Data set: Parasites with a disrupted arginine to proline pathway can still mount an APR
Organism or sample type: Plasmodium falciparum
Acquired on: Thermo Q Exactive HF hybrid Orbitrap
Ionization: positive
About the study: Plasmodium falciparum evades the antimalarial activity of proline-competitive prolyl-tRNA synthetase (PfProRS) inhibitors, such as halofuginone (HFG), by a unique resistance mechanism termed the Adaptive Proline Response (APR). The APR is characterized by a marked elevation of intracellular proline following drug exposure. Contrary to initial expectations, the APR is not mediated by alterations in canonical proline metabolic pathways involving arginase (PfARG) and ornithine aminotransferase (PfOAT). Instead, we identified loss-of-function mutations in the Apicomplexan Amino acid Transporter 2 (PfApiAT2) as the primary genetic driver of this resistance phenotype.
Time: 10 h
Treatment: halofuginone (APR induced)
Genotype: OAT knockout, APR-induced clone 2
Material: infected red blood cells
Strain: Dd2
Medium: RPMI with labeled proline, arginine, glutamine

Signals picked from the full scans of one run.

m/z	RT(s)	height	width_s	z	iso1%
153.060	338	8.1e5	2	-	-
764.521	338	2.9e6	3	1	47
754.537	338	4.1e5	3	1	42
730.574	338	4.1e5	3	1	42
742.528	338	7.9e5	1	-	-
136.062	338	5.2e5	1	-	-
102.128	338	4.5e5	3	-	-
158.027	339	1.4e6	2	-	-
100.076	339	2.5e6	2	-	-
702.542	340	4.6e5	3	1	45
726.543	340	3.7e5	3	1	46
199.189	340	4.6e5	1	-	-
100.076	340	2.7e6	4	-	-
118.065	340	6.7e5	4	-	-
74.096	341	9.2e5	3	-	-
136.062	341	1.4e6	4	1	6
158.027	341	1.8e6	4	-	-
172.133	342	6.8e5	3	-	-
732.553	342	1.1e6	3	1	47
730.537	342	7.0e5	3	1	43
136.062	343	7.9e5	3	-	-
141.000	343	6.1e5	3	-	-
79.836	343	6.4e5	1	-	-
577.518	343	3.9e5	4	1	42
704.521	344	1.2e6	4	-	-
79.837	344	4.6e5	3	-	-
100.076	345	2.5e6	1	-	-
172.133	345	6.8e5	1	-	-
705.525	345	4.9e5	4	1	21
688.490	345	9.7e5	3	1	43
124.087	346	2.9e6	6	-	-
196.170	346	2.8e6	3	-	-
692.522	346	8.0e5	3	1	48
686.474	346	4.8e5	3	1	39
198.185	346	3.8e6	3	-	-
339.289	346	1.2e6	4	1	23
300.289	347	1.2e6	4	1	21
172.133	347	8.0e5	2	-	-
662.475	347	4.8e5	3	1	43
118.065	348	6.9e5	5	-	-
788.542	348	1.9e6	5	1	46
786.527	348	7.4e5	5	1	47
790.559	349	9.6e5	5	1	47
368.424	349	6.3e5	6	1	27
100.076	349	2.8e6	3	-	-
358.367	349	2.3e6	6	1	24
199.189	350	4.5e5	2	-	-
196.170	350	3.1e6	1	-	-
762.526	350	8.4e5	4	1	44
299.161	350	6.1e5	4	1	11
732.553	351	1.0e6	3	1	45
216.085	351	1.0e6	1	-	-
118.065	351	7.2e5	4	-	-
196.170	352	3.0e6	4	-	-
172.133	352	8.8e5	5	-	-
242.284	352	6.8e5	5	1	18
304.299	352	3.9e5	4	1	19
216.085	352	1.0e6	1	-	-
158.027	352	1.8e6	8	-	-
141.000	352	6.8e5	8	-	-
244.263	353	1.5e6	4	1	16
172.133	353	7.9e5	2	-	-
388.254	353	6.8e5	5	1	17
118.065	353	6.7e5	3	-	-
330.336	354	4.5e5	7	-	-
199.189	354	5.7e5	5	-	-
141.000	355	6.2e5	3	-	-
74.096	355	1.3e6	13	-	-
172.133	355	8.4e5	2	-	-
258.279	355	7.2e5	7	1	17
330.300	355	6.5e5	7	1	20
112.051	355	4.8e5	3	-	-
100.076	355	3.1e6	3	-	-
196.170	355	3.0e6	4	-	-
118.065	355	6.3e5	2	-	-
158.027	356	1.9e6	4	-	-
312.362	356	7.0e5	5	1	26
214.253	356	4.2e5	2	-	-
302.305	357	1.1e6	7	-	-
304.284	357	5.4e5	17	-	-
214.253	357	5.1e5	2	-	-
130.159	357	1.1e6	1	-	-
636.423	357	5.0e5	4	1	39
141.000	358	7.1e5	2	-	-
199.189	358	5.4e5	3	-	-
202.217	359	8.2e5	9	-	-
634.407	359	9.3e5	4	1	34
272.294	359	4.9e5	5	-	-
172.133	359	8.0e5	6	-	-
430.389	359	4.0e5	7	1	30
196.170	359	3.1e6	2	-	-
231.170	359	8.5e5	7	1	14
284.331	360	7.9e5	6	1	21
182.190	360	4.8e5	5	-	-
230.248	360	1.1e6	6	1	16
141.000	360	6.0e5	2	-	-
158.027	360	1.8e6	3	-	-
74.096	360	1.4e6	7	-	-
196.170	361	3.2e6	2	1	15
608.392	361	2.0e6	4	1	33
217.155	361	1.6e6	4	-	-
100.076	362	2.8e6	2	-	-
402.357	362	4.2e5	6	1	24
112.051	363	8.4e5	1	-	-
100.076	363	3.2e6	2	-	-
244.263	363	1.4e6	5	1	17
266.074	363	1.0e6	1	-	-
199.189	363	6.6e5	6	1	7
158.027	364	1.7e6	2	-	-
216.085	364	1.1e6	14	-	-
118.065	364	7.0e5	3	-	-
244.093	364	1.6e6	1	-	-
172.133	364	7.9e5	2	-	-
594.376	364	5.3e5	4	1	35
203.139	364	4.2e5	1	-	-
768.550	364	3.7e5	4	1	55
332.315	364	3.6e5	11	-	-
196.170	364	3.1e6	4	-	-
320.294	364	3.6e5	5	1	24
746.569	364	3.9e5	4	1	46
558.318	365	3.0e6	3	1	30
195.088	365	8.9e5	67	-	-
113.035	365	5.0e5	2	-	-
100.076	365	2.9e6	2	-	-
158.027	365	1.7e6	3	-	-
266.074	366	2.4e6	3	1	12
244.093	366	3.1e6	4	1	10
556.303	366	1.8e6	3	1	28
554.287	366	9.2e5	3	1	27
487.178	367	1.4e6	3	1	18
196.170	367	3.0e6	2	-	-
552.270	367	5.6e5	4	-	-
118.065	367	6.4e5	2	-	-
124.087	368	2.4e6	2	-	-
74.096	368	1.4e6	6	-	-
118.065	368	6.3e5	1	-	-
187.225	368	2.9e6	1	-	-
187.144	368	6.7e5	15	1	11
508.303	369	1.4e6	3	1	25
172.133	369	6.9e5	2	-	-
141.000	369	6.5e5	10	-	-
432.280	369	5.2e5	5	1	21
203.139	369	3.3e6	7	1	10
100.076	369	3.1e6	7	-	-
196.170	369	3.1e6	2	1	1
124.087	369	2.4e6	2	-	-
196.170	371	3.2e6	1	-	-
141.000	371	4.7e5	1	-	-
199.189	371	6.1e5	5	1	7
100.076	371	3.0e6	2	-	-
187.225	371	2.6e6	1	-	-
124.087	372	2.2e6	1	-	-
100.076	372	3.1e6	5	-	-
144.982	373	4.3e5	3	-	-
124.087	373	2.3e6	11	-	-
455.188	373	1.6e6	3	1	22
250.080	373	1.1e6	3	-	-
196.170	374	3.1e6	2	-	-
144.982	374	9.1e5	1	-	-
228.098	374	7.4e5	4	1	9
172.133	374	7.1e5	4	-	-
131.162	374	6.8e5	4	-	-
158.027	374	1.5e6	2	-	-
187.225	374	2.1e6	1	-	-
100.076	375	3.0e6	2	-	-
74.096	375	1.4e6	2	-	-
141.000	375	5.6e5	3	-	-
196.170	376	3.0e6	1	-	-
552.330	376	5.1e5	4	1	33
199.189	376	5.7e5	3	-	-
144.982	376	3.1e6	3	1	4
158.027	376	1.3e6	2	-	-
279.093	378	9.9e5	18	-	-
127.073	379	5.6e5	6	-	-
130.159	379	2.6e6	2	-	-
141.000	379	5.4e5	2	-	-
199.189	379	6.2e5	6	-	-
158.027	380	1.5e6	6	-	-
144.982	380	1.9e6	1	-	-
196.170	380	3.1e6	5	-	-
235.180	380	1.3e6	6	-	-
100.076	381	3.1e6	7	-	-
130.159	381	2.4e6	1	-	-
124.087	381	2.0e6	2	-	-
216.085	381	9.1e5	12	-	-
130.159	382	2.4e6	3	-	-
146.980	382	8.0e5	11	-	-
196.170	382	3.3e6	2	-	-
144.982	382	1.8e6	3	-	-
502.293	382	6.9e5	3	1	24
236.114	382	7.7e5	11	-	-
102.128	382	7.8e5	22	-	-
124.087	383	2.1e6	3	-	-
278.211	383	5.1e5	5	-	-
216.085	383	9.0e5	7	-	-
141.000	383	5.3e5	1	-	-
196.170	384	3.1e6	1	1	1
102.128	384	8.2e5	1	-	-
141.000	384	5.7e5	1	-	-
144.982	384	1.6e6	2	-	-
74.096	385	1.5e6	7	-	-
236.114	385	9.1e5	9	1	11
251.175	385	4.4e5	4	1	14
196.170	385	3.1e6	1	-	-
124.087	385	2.3e6	1	-	-
130.159	385	2.0e6	1	-	-
172.133	385	7.0e5	5	-	-
101.071	385	4.1e5	2	-	-
170.081	385	4.0e5	8	-	-
118.086	385	3.8e5	7	1	7
100.076	385	3.1e6	2	-	-
143.118	386	5.5e5	3	-	-
144.982	386	1.5e6	2	-	-
194.115	386	6.2e5	7	-	-
196.170	388	3.1e6	3	1	14
101.071	388	4.2e5	3	-	-
158.027	388	1.3e6	2	-	-
102.128	388	8.9e5	5	-	-
196.170	388	3.1e6	1	1	14
100.076	388	2.9e6	2	-	-
165.114	389	1.2e6	6	-	-
203.053	389	7.8e5	5	-	-
156.138	389	5.9e5	3	-	-
216.085	390	1.0e6	2	-	-
171.149	390	6.1e5	17	-	-
100.076	390	2.9e6	3	-	-
124.087	390	2.5e6	1	-	-
74.096	390	1.5e6	2	-	-
130.159	390	1.5e6	2	-	-
165.114	391	1.4e6	2	-	-
172.133	391	5.9e5	2	-	-
194.115	391	5.9e5	3	1	12
293.084	391	4.3e5	8	1	11
196.170	391	3.0e6	2	-	-
171.149	391	1.1e6	1	-	-
156.138	391	1.0e6	2	-	-
195.036	391	7.4e5	2	-	-
141.000	391	5.4e5	2	-	-
158.027	392	1.7e6	4	-	-
165.113	392	1.4e6	3	-	-
144.982	392	1.4e6	4	-	-
102.128	392	9.5e5	2	-	-
146.980	392	6.2e5	1	-	-
172.133	392	5.9e5	1	-	-
124.087	393	3.3e6	3	-	-
196.170	393	3.1e6	2	-	-
171.149	393	1.8e6	2	-	-
156.138	393	1.5e6	2	1	9
144.982	394	1.3e6	2	-	-
197.173	394	4.1e5	2	-	-
118.065	394	6.0e5	3	-	-
158.027	394	1.6e6	2	-	-
216.085	394	8.9e5	4	-	-
100.076	395	3.1e6	3	-	-
195.036	395	3.6e6	3	-	-
171.149	395	2.2e6	2	1	10
74.096	395	1.6e6	4	-	-
165.113	395	1.5e6	1	-	-
143.118	395	1.4e6	6	1	8
102.128	395	9.3e5	2	-	-
279.093	395	9.0e5	2	-	-
101.071	395	8.5e5	6	-	-
172.133	395	5.8e5	2	-	-
146.980	395	5.5e5	7	-	-
196.170	395	3.2e6	8	-	-
100.112	395	8.1e5	3	-	-
264.195	395	6.8e5	5	1	17
199.189	395	5.9e5	13	-	-
116.107	395	4.1e5	5	-	-
171.149	396	1.9e6	2	1	11
156.138	396	1.0e6	2	-	-
141.000	396	5.9e5	4	-	-
144.982	396	1.1e6	1	-	-
118.065	396	6.0e5	1	-	-
195.036	396	3.6e6	5	-	-
100.076	396	3.1e6	2	-	-
74.096	396	1.8e6	2	-	-
165.113	396	1.5e6	2	1	9
143.118	396	1.4e6	7	-	-
100.112	396	9.1e5	3	-	-
172.133	396	6.1e5	2	-	-
141.000	396	4.5e5	1	-	-
197.173	396	3.9e5	6	1	9
144.982	397	1.1e6	3	-	-
194.115	397	4.9e5	3	-	-
279.093	397	9.2e5	6	-	-
101.071	397	1.2e6	4	-	-
158.027	398	1.5e6	4	-	-
141.000	398	5.5e5	3	-	-
172.133	398	5.8e5	1	-	-
74.096	398	1.8e6	4	1	5
100.076	398	2.8e6	6	-	-
155.154	399	4.4e5	5	-	-
118.065	399	5.7e5	6	-	-
124.087	399	3.6e6	2	-	-
172.133	400	5.7e5	4	-	-
766.573	400	1.4e6	3	1	50
101.071	400	1.1e6	6	1	6
102.128	400	1.6e6	6	-	-
140.143	400	6.3e5	2	-	-
184.073	400	5.6e5	2	-	-
794.604	400	5.1e5	4	-	-
114.066	401	5.0e5	4	1	6
141.000	401	3.9e5	1	-	-
74.096	401	1.4e6	2	-	-
796.584	401	9.7e5	4	1	49
86.950	401	6.3e5	2	-	-
140.143	402	7.8e5	1	-	-
102.128	402	2.0e6	2	1	6
87.622	402	9.2e5	2	-	-
794.568	402	6.8e5	4	1	45
86.950	403	8.7e5	5	-	-
140.143	403	8.3e5	2	1	11
86.951	403	4.9e5	5	-	-
798.599	403	4.2e5	4	1	43
87.062	403	4.1e5	4	-	-
768.589	403	1.1e6	3	1	48
205.097	403	9.3e5	3	-	-
188.071	403	6.3e5	3	1	12
158.027	403	1.3e6	6	-	-
184.073	403	1.7e6	1	-	-
87.398	403	1.4e6	1	-	-
141.000	403	5.4e5	3	-	-
87.623	404	1.7e6	3	-	-
140.143	404	6.2e5	2	-	-
744.590	404	1.5e6	3	1	46
742.574	404	1.1e6	3	1	44
197.152	404	7.0e5	3	-	-
778.537	404	3.7e5	4	1	53
428.373	404	3.4e6	3	1	28
87.622	404	2.7e6	2	-	-
87.398	404	1.9e6	3	-	-
87.734	404	1.1e6	3	-	-
87.510	404	9.1e5	3	-	-
87.174	404	8.5e5	3	-	-
87.511	404	5.7e5	3	-	-
196.648	404	4.9e5	3	1	14
197.154	404	4.3e5	3	2	16
196.651	404	3.7e5	3	1	19
87.399	404	1.1e6	4	-	-
87.734	405	1.2e6	3	-	-
87.175	405	5.5e5	3	-	-
768.551	405	4.2e5	8	1	56
87.286	405	4.1e5	3	-	-
84.508	405	3.0e6	1	-	-
198.185	405	2.7e6	5	-	-
730.573	406	5.4e5	3	1	52
86.065	406	4.0e5	3	-	-
84.620	406	3.1e6	4	-	-
770.567	406	1.1e6	5	1	47
87.623	406	5.5e5	2	-	-
184.073	407	2.8e6	4	1	9
190.395	407	8.7e5	4	-	-
761.546	407	7.3e5	4	-	-
190.398	407	6.3e5	5	-	-
84.619	407	3.1e6	3	-	-
84.731	407	7.5e5	4	-	-
190.144	408	1.9e6	5	2	12
196.170	408	1.9e6	2	-	-
190.147	408	1.5e6	3	2	16
84.285	408	1.4e6	4	-	-
189.640	408	5.2e5	4	-	-
791.635	408	4.5e5	2	-	-
189.643	408	4.0e5	4	-	-
184.073	408	3.3e6	4	-	-
84.284	408	1.9e6	4	-	-
84.732	408	9.5e5	4	-	-
81.617	408	4.9e5	1	-	-
100.076	408	2.0e6	3	-	-
84.395	408	8.7e5	4	-	-
82.951	408	5.0e5	3	-	-
761.619	408	4.0e5	5	-	-
744.553	409	2.9e6	3	1	49
760.635	409	6.1e5	5	-	-
84.620	409	1.0e6	1	-	-
196.170	409	2.1e6	3	-	-
84.509	409	2.1e6	2	-	-
81.393	410	1.5e6	3	-	-
81.394	410	1.0e6	3	-	-
742.537	410	6.7e5	5	1	54
81.505	410	6.5e5	3	-	-
118.086	410	5.3e5	3	-	-
81.506	410	4.6e5	3	-	-
499.855	410	4.5e5	1	-	-
183.136	410	4.2e5	3	1	21
81.617	410	2.3e6	2	-	-
81.618	410	1.4e6	4	-	-
81.729	410	9.9e5	3	-	-
81.729	410	6.8e5	3	-	-
183.640	410	5.7e5	4	2	15
183.643	410	4.6e5	3	2	19
89.034	410	4.2e5	3	-	-
74.096	410	1.9e6	3	-	-
754.536	410	1.4e6	6	1	47
113.035	410	9.0e5	3	-	-
83.060	410	4.5e5	2	-	-
102.128	411	7.2e5	5	-	-
718.537	411	2.7e6	3	1	41
729.525	411	6.9e5	4	-	-
124.087	412	3.0e6	4	-	-
